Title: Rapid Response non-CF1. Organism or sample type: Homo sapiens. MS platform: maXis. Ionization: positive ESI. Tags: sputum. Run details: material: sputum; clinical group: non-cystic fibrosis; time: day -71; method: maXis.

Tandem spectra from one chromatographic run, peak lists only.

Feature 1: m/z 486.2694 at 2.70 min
155.0807[100]
127.0855[77]
252.1343[50]
380.2280[34]
360.7066[30]
477.2868[27]
283.1796[26]
195.1110[25]
129.1006[21]
312.6841[18]
244.1295[17]
126.0523[13]
349.1908[13]
350.1966[12]
156.0790[11]
98.0670[10]
312.1812[10]
186.1245[10]
167.1156[10]
292.1711[9]
392.0819[9]
361.7079[9]
137.1329[9]
394.1235[8]
147.9099[8]
336.2022[8]
128.0852[8]
196.1171[8]

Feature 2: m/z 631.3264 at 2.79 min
623.3533[100]
624.3536[37]
496.2592[32]
283.1793[32]
536.5983[30]
289.1482[24]
380.2282[24]
504.2558[24]
526.2984[24]
477.2812[22]
565.2392[22]
536.9299[22]
361.2149[21]
360.7074[20]
312.1796[19]
410.7236[18]
458.7722[18]
381.2342[17]
504.9026[16]
504.5945[15]
346.1857[15]
439.2481[15]
297.1549[14]
566.2537[14]
347.1570[14]
625.3675[14]
248.1070[14]
474.7477[13]

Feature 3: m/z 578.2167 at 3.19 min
402.1784[100]
384.1673[36]
385.1678[23]
185.0966[16]
123.0753[15]
402.1396[15]
206.0786[14]
316.1431[13]
277.1074[13]
541.8004[12]
300.1627[12]
578.2193[12]
229.1217[12]
455.8645[11]
457.1302[11]
221.1346[10]
133.0572[10]
437.9633[10]
330.9163[10]
428.0607[10]
184.0919[10]
136.0804[9]
346.8888[9]
406.0356[9]
225.1343[9]
283.2430[9]
268.0887[9]
423.0006[9]

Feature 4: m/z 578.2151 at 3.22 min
402.1821[100]
403.1889[31]
384.1719[15]
385.1927[13]
404.1884[10]
127.0388[10]
337.8553[8]
129.0679[8]
125.1037[8]
399.7154[8]
265.1446[7]
413.0472[7]
383.0013[7]
383.1977[7]
176.0892[7]
269.0496[7]
81.0638[6]
364.2196[6]
314.9918[6]
316.9848[6]
366.1608[6]
440.0665[6]
291.0882[6]
338.8389[6]
387.1889[6]
426.0107[6]
382.1736[6]
578.2151[5]

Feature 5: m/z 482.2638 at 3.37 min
204.0084[100]
482.2617[80]
209.0974[70]
193.1017[61]
352.8903[61]
151.9921[59]
195.0913[59]
129.0950[58]
289.8991[55]
364.2616[54]
359.2557[51]
110.0737[49]
292.1815[49]
136.0804[47]
340.9721[43]
351.1038[41]
275.9505[40]
310.9689[40]
416.2168[40]
244.1247[39]
262.9708[39]
358.1790[38]
101.0602[38]
222.0904[38]
228.1689[38]
157.1026[37]
184.1054[37]
357.9382[37]

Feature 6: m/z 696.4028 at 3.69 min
696.4034[100]
177.1087[34]
133.0834[14]
256.1478[14]
258.1093[14]
141.0832[13]
255.1425[13]
345.1282[13]
272.1757[12]
245.0849[12]
467.9282[12]
354.2165[12]
475.2625[12]
312.1507[12]
663.3726[12]
185.0395[11]
425.2351[11]
526.6881[11]
192.9616[11]
666.3916[11]
189.0194[11]
541.9892[11]
317.0658[10]
542.3276[10]
594.2941[10]
450.0887[10]
120.0309[10]
564.2745[10]

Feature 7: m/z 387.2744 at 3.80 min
205.1311[100]
202.1028[22]
331.2203[22]
110.0695[19]
179.1227[16]
242.1689[16]
385.2906[16]
178.1251[16]
287.9934[16]
206.1358[15]
201.1199[15]
128.1077[14]
241.0559[14]
247.0874[14]
284.1941[14]
129.0996[13]
191.1054[13]
141.0623[12]
218.0182[12]
351.0182[12]
88.0396[12]
102.0037[11]
163.0759[11]
130.9993[11]
263.9130[11]
329.2046[10]
154.9325[10]
165.0926[10]

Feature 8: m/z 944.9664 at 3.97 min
229.1548[100]
769.8772[22]
166.0517[21]
230.1543[21]
133.1031[20]
367.1657[19]
595.4391[19]
765.4985[19]
328.2355[19]
366.1304[19]
228.1779[18]
427.0782[18]
206.0900[18]
197.1261[18]
166.0901[17]
323.0478[17]
134.9996[17]
147.0746[17]
325.2489[17]
429.0029[17]
643.3544[16]
732.1340[16]
244.1215[16]
813.8514[16]
136.0757[15]
326.2463[15]
543.1476[15]
728.1377[15]

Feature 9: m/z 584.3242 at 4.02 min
402.1835[100]
403.1832[29]
358.1931[22]
404.1902[12]
231.0840[8]
406.7372[7]
400.2226[7]
416.0954[6]
399.1200[6]
292.0933[6]
171.1366[6]
162.0874[6]
183.8979[6]
246.1385[6]
114.1549[6]
226.1497[6]
143.1143[5]
215.0988[5]
216.0737[5]
356.1805[5]
276.8430[5]
294.8448[5]
402.2570[5]
142.0675[5]
184.0731[5]
255.1071[5]
437.1944[5]
276.0762[5]

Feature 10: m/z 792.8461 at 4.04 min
229.1537[100]
377.1594[17]
360.0889[15]
340.1521[15]
86.0938[14]
246.1867[14]
186.0770[13]
228.1701[13]
460.2723[13]
541.2178[13]
94.0845[13]
286.1713[13]
597.9111[13]
699.3345[13]
229.2010[12]
654.0071[12]
136.0062[12]
445.0683[12]
485.2436[12]
220.0983[12]
777.3528[11]
543.7550[11]
129.1018[11]
344.1546[11]
244.1278[10]
731.1074[10]
727.3766[10]
175.0332[10]

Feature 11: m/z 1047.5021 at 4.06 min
292.1017[100]
274.0919[64]
366.1404[39]
168.0673[20]
204.0855[20]
803.2875[19]
658.2372[18]
293.1098[17]
804.3060[16]
657.2439[16]
234.1055[15]
138.0554[14]
244.1292[12]
603.8798[12]
771.8640[12]
310.1139[12]
228.2108[11]
294.1076[11]
214.0677[10]
368.1910[10]
182.0394[10]
512.1978[10]
476.1519[10]
63.0940[9]
167.0327[9]
858.4293[9]
897.7040[9]
275.0992[9]

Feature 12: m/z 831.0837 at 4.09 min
286.1734[100]
286.2036[19]
183.1544[15]
190.0542[14]
803.8506[14]
535.2545[13]
325.1127[13]
616.7858[12]
205.1323[12]
287.1830[12]
186.1203[12]
289.1650[12]
238.0443[11]
717.7102[11]
199.1043[11]
133.0664[10]
671.3280[10]
829.3553[10]
256.1207[10]
268.1602[10]
709.3207[10]
632.1099[10]
646.7725[9]
232.1163[9]
429.0030[9]
692.3547[9]
288.2092[9]
340.1906[9]
